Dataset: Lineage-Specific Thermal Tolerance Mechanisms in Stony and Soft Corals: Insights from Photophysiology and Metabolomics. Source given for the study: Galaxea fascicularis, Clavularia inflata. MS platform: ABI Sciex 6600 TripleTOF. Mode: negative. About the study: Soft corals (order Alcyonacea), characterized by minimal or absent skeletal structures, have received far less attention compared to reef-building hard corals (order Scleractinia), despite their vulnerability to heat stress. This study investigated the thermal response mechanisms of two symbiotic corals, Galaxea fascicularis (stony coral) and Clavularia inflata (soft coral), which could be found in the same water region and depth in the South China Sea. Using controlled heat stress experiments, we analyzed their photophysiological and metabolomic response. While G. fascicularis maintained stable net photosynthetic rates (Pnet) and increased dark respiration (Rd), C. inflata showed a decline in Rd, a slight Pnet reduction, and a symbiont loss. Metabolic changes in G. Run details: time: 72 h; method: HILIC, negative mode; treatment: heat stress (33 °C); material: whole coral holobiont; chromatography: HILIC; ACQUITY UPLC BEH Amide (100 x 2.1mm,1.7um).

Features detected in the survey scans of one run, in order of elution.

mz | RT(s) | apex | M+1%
712.327 | 240 | 7.1e3 | 38
151.014 | 240 | 2.5e3 | -
259.012 | 241 | 2.2e4 | 8
333.047 | 241 | 1.1e4 | -
231.120 | 242 | 1.2e4 | -
124.983 | 242 | 6.8e3 | -
228.145 | 242 | 5.2e3 | -
488.268 | 242 | 4.7e3 | 17
424.117 | 242 | 4.6e3 | -
240.061 | 242 | 4.1e3 | -
294.115 | 242 | 3.8e3 | -
421.205 | 242 | 3.1e3 | 20
657.354 | 242 | 2.3e4 | 36
594.359 | 242 | 8.4e3 | 23
371.228 | 242 | 5.7e3 | -
215.066 | 242 | 5.6e3 | -
630.333 | 242 | 5.0e3 | -
337.904 | 242 | 4.5e3 | -
188.056 | 242 | 3.2e3 | -
147.029 | 242 | 3.1e3 | -
177.039 | 242 | 2.6e3 | -
449.152 | 242 | 2.6e3 | -
283.077 | 244 | 3.2e4 | 10
119.034 | 244 | 2.4e3 | -
256.058 | 245 | 1.8e4 | 10
220.081 | 245 | 8.3e3 | -
273.027 | 246 | 3.9e3 | -
201.123 | 246 | 2.7e3 | -
431.227 | 247 | 3.5e3 | 18
114.935 | 247 | 3.5e3 | -
401.238 | 248 | 3.9e3 | 11
1097.786 | 249 | 3.6e3 | 43
221.091 | 250 | 4.1e3 | -
283.027 | 252 | 3.6e3 | -
344.192 | 252 | 2.0e4 | 17
347.166 | 252 | 1.2e4 | 16
241.081 | 252 | 5.5e3 | -
410.161 | 252 | 3.8e3 | -
613.317 | 252 | 2.8e3 | -
320.147 | 252 | 2.6e3 | -
